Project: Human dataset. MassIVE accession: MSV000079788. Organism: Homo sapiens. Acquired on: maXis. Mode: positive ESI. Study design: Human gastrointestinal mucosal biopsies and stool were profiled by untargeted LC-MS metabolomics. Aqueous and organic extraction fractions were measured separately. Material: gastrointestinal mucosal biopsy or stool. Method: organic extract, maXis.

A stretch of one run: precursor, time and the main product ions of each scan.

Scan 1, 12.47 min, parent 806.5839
strong (>30%): 146.985 184.078 747.508 806.582
medium (5-30%): 164.994 185.079 228.043 359.266 359.314 361.284 524.328 601.529 602.528 605.568 623.513 623.595 624.519 625.529 627.551 628.544 748.509 749.502 751.543 762.534
weak (<5%): 183.782 263.259 467.265 745.500

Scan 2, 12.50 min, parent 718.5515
strong (>30%): 184.076 577.528 578.535
medium (5-30%): 137.132 144.074 165.166 193.086 239.240 265.256 308.301 313.272 339.295 579.534
weak (<5%): 97.068 109.104 111.116 135.125 166.068 178.182 237.150 378.300 393.254 452.308 544.472 574.766 577.460 580.538 582.397

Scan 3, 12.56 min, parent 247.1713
strong (>30%): 124.089 148.092
medium (5-30%): 55.917 89.079 100.961 106.998 107.060 118.048 123.964 124.119 125.094 127.969 149.070 149.099 160.085 165.117 166.129 174.151 177.994 186.009 186.134 187.985 189.120 191.080 206.139 218.116 230.122
weak (<5%): 190.141

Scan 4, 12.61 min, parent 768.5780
strong (>30%): 184.080 341.315 627.554 628.556
medium (5-30%): 109.106 110.108 119.089 123.121 133.107 145.108 163.151 186.083 203.187 311.326 330.294 331.291 342.318 361.282 629.561 630.549 766.597
weak (<5%): 147.121 149.136 185.086 267.279 310.318 395.323 396.322

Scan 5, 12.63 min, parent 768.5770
strong (>30%): 184.080 341.314 627.551 628.558
medium (5-30%): 95.090 117.072 123.121 158.109 164.011 171.125 185.081 203.189 310.316 342.318 343.323 395.330 629.561
weak (<5%): 109.103 125.003 137.100 155.015 159.124 161.141 204.188 216.191 551.370 725.549 766.588

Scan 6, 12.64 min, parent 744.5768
strong (>30%): 184.078 603.553 604.555
medium (5-30%): 95.103 109.105 121.105 123.045 123.120 125.108 150.141 182.168 265.258 337.073 339.301 605.556 606.560
weak (<5%): 148.124 149.132 184.899 247.260 266.258 267.272 341.318 353.311 399.248 501.400 601.312 626.408

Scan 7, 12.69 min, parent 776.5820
strong (>30%): 385.285 386.292 392.302
medium (5-30%): 93.071 119.095 125.108 128.063 129.072 131.089 133.104 173.134 178.015 184.081 185.090 215.196 223.105 235.167 247.230 294.331 307.310 372.186 387.310 392.359 416.773 444.175 635.552 636.574 774.597

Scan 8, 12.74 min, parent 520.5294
strong (>30%): 264.278 282.290
medium (5-30%): 97.064 105.070 107.091 111.087 121.078 121.110 190.911 193.203 251.271 252.286 253.286 264.783 265.280 266.281 267.055 267.137 283.293 290.231 336.310 351.258 381.298 384.378 414.009 503.435 505.480 517.453

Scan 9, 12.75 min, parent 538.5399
strong (>30%): 264.279
medium (5-30%): 252.279 265.283 282.290
weak (<5%): 283.295 520.527

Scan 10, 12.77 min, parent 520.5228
strong (>30%): 264.276
medium (5-30%): 252.275 256.270 265.279 282.287 283.290

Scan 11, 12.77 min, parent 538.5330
strong (>30%): 264.276
medium (5-30%): 252.275 265.279 282.286

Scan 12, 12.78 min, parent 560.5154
strong (>30%): 560.515
medium (5-30%): 183.220 359.229 361.312 540.563
weak (<5%): 109.104 148.092 207.102 207.136 219.093 233.195 272.127 301.858 315.191 366.207 425.233 447.173 458.449 477.928 479.372 490.952 496.345 497.931 498.499 501.339 512.460 521.381 543.530

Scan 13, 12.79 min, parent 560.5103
strong (>30%): 560.512
medium (5-30%): 114.097 116.144 148.122 184.891 231.986 235.131 243.857 314.858 315.263 318.260 349.205 367.887 430.258 469.450 507.300 514.285 520.153 557.368 557.499 558.537
weak (<5%): 105.003 179.184 188.059 365.197 383.078 507.192 520.226

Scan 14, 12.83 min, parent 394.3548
strong (>30%): 394.351
medium (5-30%): 127.078 134.098 135.106 143.000 147.122 149.028 158.998 162.996 163.074 170.218 170.999 173.012 184.888 184.989 189.000 205.040 206.117 215.097 226.060 229.125 229.185 263.253 264.273 267.060 277.129 306.244 347.124

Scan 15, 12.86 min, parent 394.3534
strong (>30%): 394.351
medium (5-30%): 124.085 134.098 144.996 148.047 155.005 158.967 164.084 166.022 167.071 179.112 186.020 206.126 212.070 225.078 227.108 227.135 239.064 243.290 253.081 264.277 280.128 280.315 299.144 304.237 322.264 392.216 392.720

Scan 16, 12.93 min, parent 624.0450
strong (>30%): 622.042
medium (5-30%): 477.999 540.016 558.027
weak (<5%): 393.976 476.003

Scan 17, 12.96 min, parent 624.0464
strong (>30%): 622.043
medium (5-30%): 477.998 540.017
weak (<5%): 393.978

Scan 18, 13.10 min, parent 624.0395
strong (>30%): 622.035
medium (5-30%): 477.994 540.011
weak (<5%): 475.996

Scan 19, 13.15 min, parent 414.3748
strong (>30%): 414.371
medium (5-30%): 107.969 154.953 163.048 175.035 184.887 232.064 243.161 245.180 248.011 249.033 249.202 259.181 277.137 277.253 281.252 327.224 328.120 329.241 330.277 349.187 359.213 366.753 367.183 394.160 399.360 400.360 411.473

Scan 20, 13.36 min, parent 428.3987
strong (>30%): 428.399
medium (5-30%): 90.979 212.109 345.295 383.228 391.251
weak (<5%): 64.012 104.048 111.132 148.121 172.135 176.064 184.887 187.153 206.264 213.030 246.192 247.066 259.191 301.216 315.191 318.184 327.222 343.226 359.071 369.244 412.362 426.431

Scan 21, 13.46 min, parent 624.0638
strong (>30%): 622.061
medium (5-30%): 478.014 540.034
weak (<5%): 476.015 558.043

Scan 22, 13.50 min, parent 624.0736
strong (>30%): 622.069
medium (5-30%): 393.993 478.020 540.039 558.050
weak (<5%): 415.999

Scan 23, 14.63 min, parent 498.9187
strong (>30%): 158.969
medium (5-30%): 90.072 157.029 161.022 162.056 163.039 173.098 226.964 255.069 259.139 260.129 271.170 294.948 295.103 313.211 317.110 317.223 318.042 327.228 336.156 361.108 373.254 405.325 422.234 451.348 495.495 496.510 497.320

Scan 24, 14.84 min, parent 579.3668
strong (>30%): 579.366
medium (5-30%): 166.068 170.062 170.103 212.076 212.128 226.958 233.117 239.036 240.273 242.893 255.106 264.937 271.156 308.224 310.896 327.239 328.235 342.232 359.182 369.224 373.236 374.252 377.293 404.028 437.107 524.913 531.345

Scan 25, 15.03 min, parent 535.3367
strong (>30%): 535.338
medium (5-30%): 134.021 158.973 163.005 166.975 170.066 176.007 194.086 200.113 207.076 208.894 228.099 233.997 258.114 261.115 265.162 283.093 301.017 311.101 327.240 333.200 341.018 341.808 345.234 398.210 506.347 532.480 533.495

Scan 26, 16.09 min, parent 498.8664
strong (>30%): 158.952
medium (5-30%): 90.966 110.026 116.098 162.031 181.931 183.001 184.958 201.000 208.951 213.010 221.119 226.936 227.010 229.057 233.932 252.850 262.904 265.101 282.163 294.927 326.928 335.152 337.992 362.904 410.711 451.229 455.088

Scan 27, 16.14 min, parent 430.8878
strong (>30%): 158.954
medium (5-30%): 90.971 133.022 156.005 158.930 158.978 159.964 161.007 173.006 174.933 176.964 180.912 191.095 200.935 210.937 226.938 227.033 250.066 255.046 263.216 285.115 294.920 295.078 295.943 331.161 345.004 372.141 429.280

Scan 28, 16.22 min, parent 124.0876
strong (>30%): 124.087
medium (5-30%): 103.952 107.060 107.077 108.071 109.083 110.085 122.090
weak (<5%): 106.067

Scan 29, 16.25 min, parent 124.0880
strong (>30%): 124.087
medium (5-30%): 93.055 106.064 107.061 110.084 121.088
weak (<5%): 109.089 122.096

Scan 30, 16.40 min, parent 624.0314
strong (>30%): 622.029
medium (5-30%): 477.988 540.006
weak (<5%): 475.991 558.016

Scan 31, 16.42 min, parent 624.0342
strong (>30%): 622.029
medium (5-30%): 477.989 540.006 558.015
weak (<5%): 393.968 475.993

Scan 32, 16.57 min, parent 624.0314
strong (>30%): 622.028
medium (5-30%): 540.004
weak (<5%): 477.989

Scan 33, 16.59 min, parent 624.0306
strong (>30%): 622.028
medium (5-30%): 477.987 540.004 558.015
